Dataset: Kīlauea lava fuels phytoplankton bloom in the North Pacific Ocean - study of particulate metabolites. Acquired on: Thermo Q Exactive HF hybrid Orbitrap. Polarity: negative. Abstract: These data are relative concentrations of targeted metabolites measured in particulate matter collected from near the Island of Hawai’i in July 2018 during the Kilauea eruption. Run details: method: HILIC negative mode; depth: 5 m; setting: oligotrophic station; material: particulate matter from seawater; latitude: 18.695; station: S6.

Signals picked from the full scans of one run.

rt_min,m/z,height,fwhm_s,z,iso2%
8.89,227.755,1.6e5,35,-,-
8.89,452.552,6.5e4,6,-,-
8.90,258.814,2.2e5,14,-,-
8.90,324.725,1.2e5,21,-,-
8.90,382.645,9.0e4,9,-,-
8.92,322.727,3.1e5,21,-,-
8.92,214.080,2.5e5,58,-,-
8.92,302.682,2.1e5,54,-,-
8.92,61.017,1.7e5,13,-,-
8.92,384.643,1.6e5,14,-,-
8.92,111.019,1.0e5,39,-,-
8.95,386.641,1.5e5,9,-,-
8.95,268.740,9.5e4,19,-,-
8.95,227.759,8.7e4,10,-,-
8.98,300.684,2.8e5,25,-,-
8.98,213.074,2.6e5,9,-,-
8.98,60.957,1.8e5,11,-,-
8.98,169.098,9.6e4,9,-,-
8.99,298.687,3.6e5,46,-,-
8.99,296.689,3.4e5,46,-,-
8.99,61.027,1.7e5,8,-,-
8.99,307.678,1.6e5,40,-,-
8.99,109.005,1.5e5,6,-,-
8.99,283.637,9.4e4,39,-,-
9.01,171.847,2.4e5,20,-,-
9.01,85.028,1.2e5,28,-,-
9.01,60.974,8.7e4,11,-,-
9.01,219.898,8.7e4,10,-,-
9.03,389.669,7.5e4,6,-,-
9.03,227.201,6.3e4,11,-,-
9.04,218.896,1.2e5,11,-,-
9.04,258.782,8.5e4,10,-,-
9.06,84.008,8.2e4,15,-,-
9.06,178.847,8.1e4,5,-,-
9.06,228.070,7.8e4,16,-,-
9.06,109.040,6.8e4,7,-,-
9.09,157.011,6.0e4,7,-,-
9.10,160.978,9.8e4,17,-,-
9.10,239.140,9.6e4,20,-,-
9.10,152.970,8.7e4,16,-,-
9.10,560.877,8.4e4,6,-,-
9.12,339.904,3.7e5,14,-,-
9.12,61.115,3.3e5,9,-,-
9.12,61.010,1.0e5,9,-,-
9.12,96.984,9.0e4,45,-,-
9.13,78.966,1.2e5,30,-,-
9.15,102.988,3.6e5,52,-,-
9.15,121.099,1.3e5,14,-,-
9.15,282.085,6.9e4,11,-,-
9.16,134.981,1.3e5,18,-,-
9.16,190.974,1.2e5,17,-,-
9.16,61.009,9.6e4,19,-,-
9.18,75.993,3.2e5,101,-,-
9.18,259.732,3.0e5,6,-,-
9.18,125.899,2.1e5,17,-,-
9.18,148.961,1.7e5,8,-,-
9.18,261.729,1.1e5,7,-,-
9.18,268.071,1.1e5,23,-,-
9.18,140.965,6.2e4,10,-,-
9.18,84.008,5.4e4,44,-,-
9.20,257.734,2.9e5,8,-,-
9.20,116.927,2.6e5,14,-,-
9.20,194.905,1.3e5,20,-,-
9.20,151.025,1.3e5,9,-,-
9.20,60.967,1.2e5,29,-,-
9.20,255.736,1.1e5,4,-,-
9.20,127.896,9.8e4,13,-,-
9.20,283.629,6.4e4,29,-,-
9.20,239.113,4.6e4,6,-,-
9.21,350.868,9.0e4,8,-,-
9.21,216.780,7.3e4,10,-,-
9.21,206.952,5.8e4,6,-,-
9.23,284.268,1.5e5,13,-,-
9.23,211.786,1.2e5,9,-,-
9.23,133.984,1.1e5,30,-,-
9.23,60.979,1.1e5,15,-,-
9.23,79.956,6.7e4,7,-,-
9.23,91.029,6.3e4,11,-,-
9.23,214.783,5.9e4,8,-,-
9.24,215.781,1.7e5,6,-,-
9.24,227.757,1.1e5,6,-,-
9.24,201.113,8.0e4,8,-,-
9.26,214.081,2.0e5,18,-,-
9.26,213.783,2.0e5,9,-,-
9.27,61.001,3.0e5,6,-,-
9.27,61.017,1.5e5,15,-,-
9.27,156.000,9.6e4,5,-,-
9.27,60.974,9.5e4,14,-,-
9.27,140.872,7.8e4,9,-,-
9.29,165.019,1.5e5,15,-,-
9.29,227.201,7.1e4,10,-,-
9.29,257.939,6.0e4,18,-,-
9.30,61.115,3.2e5,21,-,-
9.30,83.024,2.8e5,9,-,-
9.30,60.947,1.2e5,29,-,-
9.30,173.828,1.1e5,6,-,-
9.30,145.051,1.1e5,6,-,-
9.30,132.056,7.2e4,7,-,-
9.30,212.872,5.0e4,13,-,-
9.32,107.035,2.0e5,5,-,-
